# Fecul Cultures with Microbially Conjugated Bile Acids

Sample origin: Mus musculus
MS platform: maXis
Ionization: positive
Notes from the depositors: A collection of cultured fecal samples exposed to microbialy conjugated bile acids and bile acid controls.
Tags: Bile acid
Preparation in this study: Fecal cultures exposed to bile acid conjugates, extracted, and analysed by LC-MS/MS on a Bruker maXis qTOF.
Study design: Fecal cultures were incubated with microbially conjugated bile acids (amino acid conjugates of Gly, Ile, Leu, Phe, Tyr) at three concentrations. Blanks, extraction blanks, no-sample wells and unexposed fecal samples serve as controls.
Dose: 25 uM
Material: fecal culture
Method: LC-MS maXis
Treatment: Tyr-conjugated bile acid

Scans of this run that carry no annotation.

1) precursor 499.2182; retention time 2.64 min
• 129.1037  30
• 138.0537  100
• 150.0599  9
• 155.0815  11
• 166.0514  12
• 189.0868  8
• 201.1181  9
• 202.0535  25
• 203.0544  10
• 215.1312  8
• 219.0769  11
• 230.1062  10
• 245.0772  9
• 268.1262  9
• 294.1058  14
• 297.0594  9
• 297.1577  9
• 325.1493  8
• 348.1193  9
• 349.1758  8
• 422.1800  15
• 463.1424  9

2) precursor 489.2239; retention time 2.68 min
• 102.0509  17
• 129.0999  34
• 147.0736  23
• 148.0603  14
• 168.0661  22
• 170.0435  19
• 185.0888  11
• 201.1199  11
• 203.1008  100
• 213.0869  10
• 229.1172  15
• 229.1516  35
• 231.0948  29
• 245.0720  24
• 251.1441  12
• 262.1354  13
• 312.1529  10
• 318.1258  53
• 319.1238  16
• 372.1861  11
• 390.1960  11
• 489.2221  11

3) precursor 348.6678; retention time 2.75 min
• 110.0697  100
• 111.0753  10
• 116.0701  7
• 130.0479  7
• 136.0768  6
• 138.0677  7
• 147.0751  18
• 155.0905  6
• 156.0750  7
• 165.0767  5
• 181.1093  7
• 207.0885  20
• 223.1482  5
• 226.1190  6
• 227.1028  10
• 235.0829  17
• 244.1275  13
• 253.0939  42
• 292.1008  9
• 304.1024  5
• 322.1156  19
• 340.1247  33

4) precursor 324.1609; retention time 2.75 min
• 112.0848  6
• 120.0795  5
• 183.1220  6
• 183.1474  9
• 195.0693  5
• 200.1462  13
• 210.0867  5
• 212.1006  4
• 213.0875  11
• 213.1196  7
• 229.1524  10
• 244.1462  4
• 255.1078  9
• 272.1333  100
• 273.1359  10

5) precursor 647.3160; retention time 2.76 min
• 159.0741  7
• 183.1237  10
• 207.1090  7
• 217.1079  9
• 229.1533  17
• 243.1388  7
• 244.1378  14
• 245.1045  9
• 246.1491  7
• 272.1315  8
• 273.1321  7
• 329.1897  9
• 348.1734  8
• 355.1895  9
• 383.7147  7
• 470.2278  9
• 534.2312  10
• 566.2945  19
• 583.3201  67
• 584.3239  31
• 585.3311  7
• 647.3157  100

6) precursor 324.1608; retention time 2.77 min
• 110.0712  4
• 112.0862  11
• 131.0147  5
• 153.0693  7
• 183.1455  5
• 200.1477  14
• 213.0871  9
• 213.1218  5
• 227.1118  6
• 229.1583  5
• 255.1092  11
• 271.1543  5
• 272.1342  100
• 273.1363  6

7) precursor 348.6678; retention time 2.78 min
• 101.0701  8
• 110.0696  100
• 120.0788  8
• 127.0470  8
• 129.0994  24
• 130.0509  8
• 136.0744  22
• 147.0744  17
• 155.0889  17
• 156.0763  9
• 168.0987  8
• 181.1077  28
• 190.0591  9
• 227.1025  12
• 235.0810  15
• 244.1309  13
• 253.0882  50
• 259.1346  9
• 292.1068  8
• 313.1849  9
• 322.1127  14
• 340.1234  48

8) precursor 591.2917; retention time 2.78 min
• 110.0695  14
• 148.0583  5
• 157.0940  9
• 185.0893  18
• 187.1063  5
• 223.1531  24
• 235.0896  13
• 236.0897  4
• 251.1483  22
• 252.1507  4
• 284.1194  5
• 314.1305  4
• 332.1423  100
• 333.1437  13
• 361.1978  4
• 379.2094  6
• 424.7188  4
• 431.2142  4
• 582.2833  4
• 591.2861  25

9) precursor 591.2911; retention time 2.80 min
• 110.0696  9
• 157.0964  13
• 178.1329  4
• 185.0901  16
• 187.1043  5
• 223.1526  18
• 235.0921  13
• 251.1469  17
• 252.1534  4
• 314.1360  9
• 332.1451  100
• 333.1464  22
• 424.7175  5
• 431.2162  6
• 591.2917  28

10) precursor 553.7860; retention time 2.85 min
• 127.0853  21
• 129.0655  15
• 129.1008  100
• 141.1013  11
• 155.0777  18
• 157.0967  85
• 186.0855  14
• 213.1198  14
• 214.1180  13
• 244.1288  34
• 244.1636  11
• 249.1664  17
• 258.1076  29
• 266.1132  14
• 276.1205  22
• 277.1591  22
• 285.1521  11
• 329.1929  14
• 333.1618  14
• 343.1656  20
• 382.7065  23
• 383.2038  15

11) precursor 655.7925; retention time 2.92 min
• 127.0826  9
• 148.0626  12
• 155.0807  4
• 175.0873  16
• 183.1488  6
• 189.0857  5
• 203.0816  20
• 219.0954  11
• 226.0752  4
• 229.1534  100
• 230.1566  14
• 244.1276  4
• 256.0917  4
• 332.1329  8
• 376.1941  6
• 411.1867  5
• 447.1590  4
• 655.7878  7

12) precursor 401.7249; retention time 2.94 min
• 84.0804  15
• 129.1001  13
• 130.0490  16
• 136.0737  22
• 147.0742  39
• 172.1407  8
• 181.1306  26
• 183.1470  13
• 187.1053  7
• 200.1405  13
• 227.1006  19
• 228.1046  6
• 233.1287  27
• 244.1264  100
• 245.1308  8
• 261.1184  13
• 271.2090  6
• 281.1997  20
• 282.1779  10
• 299.2066  30
• 300.2057  6
• 396.2570  6

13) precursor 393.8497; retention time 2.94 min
• 110.0711  52
• 129.0990  25
• 130.0627  19
• 132.0755  22
• 156.0755  100
• 159.0901  44
• 170.0557  20
• 171.0766  15
• 187.0871  27
• 188.0999  20
• 198.0848  17
• 208.1039  33
• 209.0984  17
• 235.1140  29
• 245.1126  23
• 246.1199  37
• 247.1301  26
• 253.1261  65
• 266.1221  41
• 285.1041  16
• 349.1609  17
• 364.1537  27

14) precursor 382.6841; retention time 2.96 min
• 84.0778  7
• 110.0677  9
• 116.0690  8
• 120.0783  8
• 129.0989  23
• 130.0840  12
• 147.1111  27
• 167.0810  43
• 178.0485  24
• 179.0525  6
• 185.0879  16
• 195.0745  43
• 196.0588  21
• 213.0857  6
• 217.1312  39
• 226.1509  10
• 244.1633  100
• 245.1254  12
• 245.1635  13
• 259.0734  16
• 328.1661  6
• 337.1923  5

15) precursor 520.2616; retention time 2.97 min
• 129.1013  12
• 136.0735  31
• 156.0766  6
• 171.0741  20
• 177.1028  11
• 215.1379  11
• 216.1441  9
• 217.0805  6
• 217.1181  11
• 226.1201  6
• 239.1488  9
• 240.1262  10
• 244.0912  6
• 250.1179  33
• 251.1162  7
• 263.1373  10
• 278.1119  10
• 292.1376  6
• 318.1283  100
• 319.1330  12
• 343.2320  8
• 441.1831  7

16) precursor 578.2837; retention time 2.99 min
• 157.0960  10
• 159.0747  10
• 171.0757  35
• 175.1073  11
• 181.0975  15
• 185.0891  18
• 203.1038  15
• 209.1236  13
• 217.0791  11
• 229.1542  100
• 240.1302  15
• 245.0972  17
• 286.1451  13
• 288.0987  19
• 301.1506  15
• 312.1877  15
• 332.1378  13
• 350.1407  12
• 358.1789  12
• 376.2012  13
• 471.2277  10
• 509.2440  12

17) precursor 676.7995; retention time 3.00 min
• 102.0545  18
• 136.0712  12
• 147.0787  12
• 182.0777  35
• 183.0776  13
• 201.1270  14
• 215.1408  15
• 244.1269  100
• 245.1374  28
• 261.1194  16
• 293.1126  26
• 376.1440  12
• 413.1977  12
• 431.2141  27
• 463.1999  13
• 502.2829  12
• 504.2478  76
• 505.2440  23
• 530.2756  17
• 673.3541  21
• 674.3322  18
• 674.3674  26

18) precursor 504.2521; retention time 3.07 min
• 102.0533  19
• 120.0784  22
• 129.0976  26
• 155.0790  29
• 171.0705  14
• 173.0930  11
• 187.1039  61
• 188.1082  13
• 189.0844  12
• 199.0680  11
• 201.1212  11
• 217.1320  20
• 225.1203  15
• 229.1068  13
• 244.1253  100
• 245.1306  11
• 263.1341  21
• 268.1247  14
• 326.1302  12
• 339.1647  12
• 398.2029  16
• 476.2257  11

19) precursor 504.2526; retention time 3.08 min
• 115.0855  10
• 127.0836  13
• 129.1002  13
• 130.0457  11
• 136.0718  16
• 147.0745  31
• 155.0788  18
• 156.0746  12
• 171.0751  13
• 171.1059  11
• 187.1072  41
• 188.1133  11
• 189.0797  14
• 201.1187  26
• 227.1237  12
• 227.1399  11
• 228.1417  11
• 244.1271  100
• 268.1231  10
• 299.1296  12
• 440.2178  11
• 481.2364  12

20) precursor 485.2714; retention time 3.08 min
• 112.0829  11
• 127.0852  11
• 129.0996  38
• 148.0625  16
• 175.0871  20
• 189.0840  15
• 199.1028  17
• 203.0818  14
• 213.0840  9
• 216.1324  12
• 217.0820  10
• 217.1162  100
• 218.1194  14
• 235.0923  13
• 240.1310  26
• 244.1290  9
• 245.0751  12
• 272.1324  43
• 318.1635  18
• 357.2122  13
• 442.2332  15
• 444.2438  9

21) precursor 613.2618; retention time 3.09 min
• 86.0966  18
• 133.0587  10
• 143.1161  6
• 173.1300  7
• 201.1173  8
• 217.0806  8
• 217.1179  9
• 229.1543  11
• 244.0882  15
• 256.1319  6
• 272.1622  14
• 278.1157  9
• 339.1975  9
• 341.1741  6
• 367.1942  10
• 406.2081  12
• 442.2280  100
• 443.2321  34
• 444.2320  7
• 463.1537  7
• 610.3290  7
• 611.2694  8

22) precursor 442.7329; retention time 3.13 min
• 101.0677  10
• 110.0681  38
• 116.0716  8
• 129.0998  16
• 136.0726  8
• 169.1314  7
• 186.1182  6
• 198.0860  9
• 226.0793  8
• 229.1489  11
• 233.1259  7
• 235.1156  6
• 249.0953  8
• 263.1348  100
• 264.1410  10
• 279.1311  26
• 296.1600  6
• 337.1447  7
• 339.1955  7
• 355.1592  10
• 379.2402  6
• 382.1805  13

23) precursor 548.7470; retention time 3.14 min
• 101.0706  25
• 116.0759  14
• 129.1015  13
• 170.0604  12
• 183.1513  12
• 185.1222  12
• 213.1271  14
• 216.1304  13
• 229.1533  100
• 230.1513  18
• 233.1253  17
• 241.0741  30
• 242.0826  13
• 244.0894  25
• 244.1270  15
• 258.1025  19
• 279.1322  12
• 337.1084  12
• 361.1587  12
• 369.1524  16
• 430.1732  14
• 547.2461  13

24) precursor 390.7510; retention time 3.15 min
• 110.0679  13
• 120.0791  17
• 129.0996  15
• 130.0488  15
• 147.0749  47
• 156.0752  11
• 159.0885  14
• 166.0830  10
• 181.0949  26
• 181.1283  15
• 183.1469  12
• 197.1260  11
• 197.1579  13
• 209.0890  19
• 211.1440  12
• 227.1025  27
• 244.1258  100
• 245.1117  16
• 253.1288  10
• 263.1416  9
• 323.2437  15
• 341.2503  11

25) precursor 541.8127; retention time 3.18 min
• 116.0706  5
• 147.0760  10
• 216.1010  5
• 227.0994  5
• 229.1145  4
• 244.1281  100
• 245.1301  11
• 279.0900  35

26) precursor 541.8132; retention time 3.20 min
• 129.1014  5
• 147.0745  15
• 216.1318  4
• 227.1009  7
• 244.1283  100
• 245.1335  10
• 263.1370  4
• 279.0890  17
• 280.0899  5
• 530.2883  4

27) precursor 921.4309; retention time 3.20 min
• 215.1324  8
• 242.1487  9
• 292.1252  9
• 313.1471  7
• 331.1581  100
• 332.1612  11
• 357.1772  6
• 411.1826  13
• 412.1862  6
• 428.2119  19
• 429.2166  7
• 463.2090  6
• 478.1896  8
• 479.1804  11
• 494.2149  10
• 563.2758  12
• 565.2620  7
• 565.3086  7
• 574.2532  11
• 591.2719  28
• 592.2808  11
• 921.4351  46

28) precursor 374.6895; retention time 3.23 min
• 84.0412  17
• 86.0963  9
• 110.0722  22
• 120.0774  11
• 129.0999  10
• 136.0720  40
• 147.1084  11
• 167.0794  70
• 168.0817  15
• 181.0999  12
• 185.0899  49
• 186.0967  12
• 197.1253  12
• 214.1552  8
• 215.1371  22
• 217.1295  52
• 226.1504  14
• 227.1603  9
• 233.0936  44
• 244.1646  100
• 245.1726  11
• 261.0724  8

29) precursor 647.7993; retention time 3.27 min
• 229.1526  100
• 230.1554  16
• 244.1263  20
• 310.2105  5
• 360.1907  8
• 409.2770  4
• 440.2449  6

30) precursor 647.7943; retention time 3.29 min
• 229.1523  100
• 230.1561  13
• 244.1268  36
• 360.1935  6
• 409.2804  4
• 440.2479  14

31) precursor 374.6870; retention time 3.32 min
• 84.0450  12
• 104.0526  12
• 120.0798  14
• 122.0580  6
• 129.0997  11
• 130.0864  7
• 147.1116  26
• 167.0801  70
• 168.0819  7
• 185.0886  40
• 188.0717  7
• 215.1299  6
• 217.1332  31
• 226.1552  11
• 229.1514  6
• 233.0909  16
• 234.0966  4
• 244.1637  100
• 245.1269  12
• 245.1654  10

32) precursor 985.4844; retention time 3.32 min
• 240.1650  4
• 244.1315  6
• 266.1108  5
• 324.1463  9
• 522.2188  7
• 540.2325  15
• 551.2747  6
• 608.3181  4
• 635.2961  11
• 653.3155  25
• 654.3216  6
• 655.3464  4
• 767.3588  5
• 768.3480  6
• 769.4081  54
• 770.4106  28
• 868.4036  8
• 869.3823  5
• 967.4792  5
• 968.4714  11
• 980.4085  5
• 985.4857  100

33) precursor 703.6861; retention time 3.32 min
• 84.0420  9
• 86.0963  14
• 102.0577  7
• 189.0838  22
• 203.1364  100
• 204.1398  9
• 213.0832  9
• 215.1338  9
• 229.1185  8
• 230.1109  8
• 243.1038  17
• 243.1263  15
• 245.0899  7
• 258.1007  24
• 259.1002  8
• 311.1344  11
• 332.1742  8
• 355.1190  10
• 356.1218  7
• 372.1560  12
• 437.2012  7
• 508.2426  11

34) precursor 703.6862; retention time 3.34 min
• 86.0975  14
• 102.0518  20
• 130.0424  8
• 189.0825  15
• 203.1375  100
• 204.1401  16
• 215.1357  9
• 243.1039  7
• 244.1244  9
• 258.1037  16
• 272.1681  7
• 283.1432  13
• 288.1528  11
• 308.1514  8
• 314.1684  9
• 332.1784  17
• 358.1705  7
• 428.2120  17
• 437.2065  8
• 438.2194  8
• 574.2246  8
• 700.8378  7

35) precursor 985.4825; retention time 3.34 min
• 189.0835  8
• 296.1250  7
• 324.1587  10
• 411.1912  7
• 446.2508  9
• 522.2195  7
• 523.2229  7
• 551.2821  9
• 635.2844  9
• 653.3131  32
• 654.3119  12
• 752.3598  8
• 752.3981  10
• 767.3619  11
• 769.4110  89
• 770.4124  34
• 771.4161  19
• 850.4142  8
• 854.5093  8
• 868.3894  9
• 950.4496  7
• 985.4879  100

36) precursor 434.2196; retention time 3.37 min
• 110.0709  15
• 120.0782  9
• 129.1006  29
• 136.0717  7
• 139.0869  7
• 144.0674  7
• 156.0757  7
• 173.1229  10
• 181.0624  7
• 191.0524  7
• 196.1034  8
• 201.1227  8
• 226.1179  7
• 244.0933  7
• 251.1458  14
• 263.1361  100
• 264.1374  18
• 349.1404  7
• 351.2439  7
• 355.1630  8
• 411.7028  7
• 434.2167  7

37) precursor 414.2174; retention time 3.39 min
• 120.0799  100
• 121.0828  7
• 127.0858  8
• 129.1010  42
• 132.0786  6
• 136.0744  10
• 181.0582  15
• 197.1254  17
• 199.0716  7
• 202.1004  7
• 203.0691  11
• 217.0770  16
• 217.1303  7
• 226.1189  30
• 244.1309  15
• 251.1514  9
• 263.1382  25
• 267.1434  13
• 332.1659  7
• 342.2117  7
• 382.1766  8
• 410.2513  7

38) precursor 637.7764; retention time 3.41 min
• 120.0799  28
• 147.0716  9
• 173.1252  31
• 183.1484  9
• 203.1035  9
• 215.1347  15
• 219.1497  6
• 225.1179  8
• 231.1005  7
• 243.1338  17
• 244.1281  100
• 262.1367  6
• 263.1668  7
• 267.1360  11
• 272.1545  8
• 296.1605  9
• 298.1675  6
• 316.1853  9
• 321.1357  6
• 337.1889  9
• 413.2390  10
• 440.2463  7

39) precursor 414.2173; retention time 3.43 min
• 103.0506  6
• 116.0696  10
• 120.0789  100
• 121.0803  8
• 129.1020  26
• 197.1271  4
• 198.1236  5
• 217.0822  6
• 226.1161  20
• 244.1259  20
• 263.1354  11
• 267.1460  20
• 313.1519  12
• 331.1562  17
• 331.2340  4

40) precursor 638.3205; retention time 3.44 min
• 129.1013  8
• 131.1150  14
• 143.1164  8
• 147.0728  14
• 201.1173  17
• 229.1500  14
• 240.1331  7
• 242.1487  8
• 243.1404  8
• 244.1270  100
• 245.1228  15
• 252.1316  7
• 266.1273  10
• 267.1273  10
• 278.1488  10
• 395.2278  17
• 410.2416  8
• 413.2354  22
• 440.2496  10
• 472.2279  8
• 483.2019  9
• 615.2966  10

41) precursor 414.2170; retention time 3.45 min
• 84.0425  6
• 86.0957  9
• 110.0711  11
• 116.0699  5
• 120.0785  100
• 121.0833  10
• 129.1000  44
• 131.1174  5
• 136.0376  5
• 181.0569  12
• 197.1278  5
• 198.1248  7
• 217.0779  16
• 223.1513  5
• 226.1155  13
• 244.1248  25
• 245.0748  6
• 263.1362  28
• 267.1480  13
• 295.1370  5
• 313.1501  5
• 331.1559  9

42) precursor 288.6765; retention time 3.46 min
• 93.0426  12
• 95.0596  5
• 97.0379  5
• 110.0694  100
• 116.0698  23
• 117.0761  5
• 120.0807  17
• 121.0400  5
• 123.0554  6
• 138.0631  9
• 139.0784  5
• 144.0770  5
• 146.0961  6
• 177.0712  5
• 178.1318  31
• 181.1112  10
• 183.1451  5
• 207.1526  5
• 223.1539  61
• 224.1556  5
• 233.1480  8
• 251.1483  20

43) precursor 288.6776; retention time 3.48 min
• 84.0426  6
• 110.0697  100
• 116.0693  13
• 116.0909  7
• 117.1161  6
• 120.0824  11
• 130.0944  6
• 136.0702  7
• 138.0643  10
• 151.9790  7
• 155.0732  6
• 156.0760  6
• 171.0685  6
• 173.1267  6
• 178.1356  22
• 179.1374  9
• 183.1008  7
• 202.1096  7
• 223.1555  24
• 224.1604  11
• 251.1462  16
• 287.1430  6

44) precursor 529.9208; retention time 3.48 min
• 84.0428  8
• 120.0807  12
• 136.0749  6
• 156.0713  8
• 157.1316  13
• 169.1350  7
• 173.1267  30
• 185.1644  10
• 186.1654  6
• 201.1212  28
• 212.0965  9
• 215.1376  100
• 216.0903  5
• 216.1420  9
• 217.1310  8
• 243.1325  28
• 244.1292  9
• 245.1228  10
• 263.1409  13
• 356.2220  8
• 360.1870  7
• 414.2356  5

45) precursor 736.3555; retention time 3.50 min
• 173.0940  11
• 187.0682  7
• 203.0939  8
• 217.1090  7
• 219.1341  8
• 229.1601  13
• 231.0982  18
• 244.1269  10
• 247.1245  7
• 260.1273  9
• 263.1370  100
• 264.1363  8
• 293.0710  7
• 315.0806  7
• 328.1810  7
• 342.2470  7
• 346.1223  7
• 440.2352  10
• 475.1713  25
• 476.1618  9
• 641.3749  8
• 736.3646  28

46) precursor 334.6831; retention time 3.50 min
• 86.0954  11
• 114.0867  9
• 125.0673  11
• 141.1013  16
• 155.1135  12
• 156.1020  27
• 167.0781  50
• 168.0670  8
• 183.1503  13
• 184.1049  39
• 195.0759  22
• 196.0695  8
• 201.1225  100
• 212.1001  56
• 229.1536  52
• 230.1537  7
• 239.1367  13
• 263.1360  9
• 284.1680  8
• 308.1575  8
• 309.1462  19
• 326.1716  10

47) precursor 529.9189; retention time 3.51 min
• 86.0976  15
• 110.0681  11
• 129.1017  20
• 132.0996  13
• 136.0687  12
• 157.1309  25
• 169.1286  11
• 173.1233  36
• 199.1077  9
• 201.1193  20
• 215.1382  100
• 217.1265  11
• 230.1116  10
• 233.1498  18
• 243.1301  38
• 244.0923  14
• 244.1279  15
• 245.1249  22
• 263.1374  14
• 267.1256  10
• 268.1581  11
• 360.1986  17

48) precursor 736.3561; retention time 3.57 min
• 102.0512  5
• 189.0834  5
• 203.1022  8
• 213.1187  4
• 231.0935  13
• 263.1348  100
• 264.1422  19
• 265.1406  5
• 279.1364  5
• 341.1801  7
• 344.1827  4
• 346.1205  7
• 347.1193  4
• 356.2273  4
• 400.1970  5
• 409.2323  4
• 475.1779  8
• 527.2769  7
• 588.2425  5
• 727.8494  5
• 736.3601  82

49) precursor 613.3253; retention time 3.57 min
• 159.0882  9
• 184.1018  6
• 185.1619  16
• 188.0756  4
• 199.1065  5
• 200.1041  6
• 203.1009  12
• 213.1579  5
• 214.1560  6
• 215.1443  7
• 217.1165  100
• 218.1176  5
• 219.1240  6
• 243.1438  7
• 256.1600  5
• 259.0814  8
• 298.1825  4
• 312.1920  5
• 318.1600  9
• 331.1709  6
• 398.1784  7
• 510.7242  6

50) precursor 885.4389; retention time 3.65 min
• 136.0728  10
• 147.0713  12
• 217.1182  11
• 258.1105  12
• 276.1218  10
• 277.1525  23
• 334.1710  30
• 389.1947  28
• 463.2134  13
• 469.2454  19
• 497.2556  12
• 498.2358  10
• 552.2605  13
• 582.3176  11
• 583.3297  17
• 610.3134  31
• 611.3132  17
• 711.3574  11
• 712.3725  11
• 739.3586  12
• 882.0878  10
• 885.4290  100

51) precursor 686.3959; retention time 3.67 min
• 115.0856  9
• 120.0833  13
• 136.0713  11
• 169.1349  10
• 183.1507  11
• 185.1628  9
• 201.1213  8
• 211.1417  8
• 212.1402  15
• 213.1564  10
• 215.1367  12
• 217.1122  23
• 229.1510  22
• 243.1318  9
• 263.1409  10
• 312.1881  8
• 316.1433  9
• 318.1660  9
• 573.2986  11
• 574.3210  10
• 669.3891  12
• 686.3960  100

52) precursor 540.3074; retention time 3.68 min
• 120.0811  5
• 155.1159  4
• 183.1095  12
• 200.1360  54
• 201.1365  5
• 215.1358  100
• 216.1406  10
• 228.1315  15
• 308.1894  7
• 316.1846  5
• 409.2390  7
• 537.2997  6

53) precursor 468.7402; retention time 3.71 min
• 86.0943  14
• 116.0674  16
• 126.0512  11
• 132.1018  10
• 136.0721  10
• 171.1098  9
• 187.1058  100
• 188.1066  11
• 212.1404  10
• 215.1006  11
• 215.1314  9
• 224.1652  9
• 225.1140  9
• 263.1397  14
• 267.1031  9
• 347.2067  12
• 385.2237  17
• 392.1891  20
• 393.1586  9
• 410.1910  15
• 430.2644  8
• 466.2372  9

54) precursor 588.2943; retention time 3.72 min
• 110.0723  8
• 120.0778  10
• 136.0754  23
• 169.1325  8
• 197.1306  8
• 198.1300  7
• 209.0941  7
• 215.1377  17
• 226.1588  11
• 233.1282  9
• 244.0910  8
• 263.1364  100
• 264.1401  15
• 266.1615  9
• 279.1383  12
• 283.1388  13
• 302.1640  7
• 311.1373  25
• 326.1611  7
• 327.1749  8
• 378.2013  11
• 474.1973  8

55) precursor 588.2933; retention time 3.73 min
• 110.0702  9
• 136.0771  8
• 169.1319  14
• 197.1283  5
• 209.0881  6
• 215.1354  14
• 263.1374  100
• 264.1408  21
• 311.1314  6
• 326.1689  7
• 378.2004  4

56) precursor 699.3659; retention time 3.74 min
• 244.1256  16
• 261.1450  4
• 284.1232  30
• 285.1258  7
• 318.1693  5
• 415.2165  100
• 416.2207  19
• 417.2219  6

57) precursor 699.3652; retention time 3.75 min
• 243.1320  6
• 261.1448  5
• 284.1230  25
• 415.2175  100
• 416.2201  19
• 514.2883  4

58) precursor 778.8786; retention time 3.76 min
• 136.0745  7
• 215.1327  4
• 226.1102  4
• 230.1083  5
• 244.0886  15
• 244.1282  100
• 245.1330  4
• 329.1812  4
• 341.1584  7
• 356.2071  5
• 357.1722  12
• 358.1904  5
• 391.2166  5
• 431.2182  5
• 432.2242  6
• 472.2565  6
• 694.0138  4
• 761.3643  5
• 776.4118  7

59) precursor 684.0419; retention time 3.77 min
• 106.0558  5
• 120.0762  5
• 185.1653  9
• 199.1841  6
• 213.1542  13
• 217.1174  100
• 218.1245  19
• 227.1040  4
• 230.1138  6
• 231.1105  6
• 263.1372  8
• 312.1985  7
• 318.1662  6
• 327.2066  8
• 681.6691  5

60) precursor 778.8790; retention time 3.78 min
• 86.0956  7
• 129.0989  7
• 132.1020  5
• 152.9902  8
• 198.1202  6
• 217.1162  11
• 225.0766  6
• 227.1018  9
• 230.1104  8
• 244.0909  13
• 244.1275  100
• 245.1244  9
• 264.1388  8
• 293.1365  6
• 348.9872  6
• 357.1758  9
• 358.0796  5
• 431.2216  9
• 499.2336  5
• 503.2843  6
• 519.2899  9
• 777.2946  7
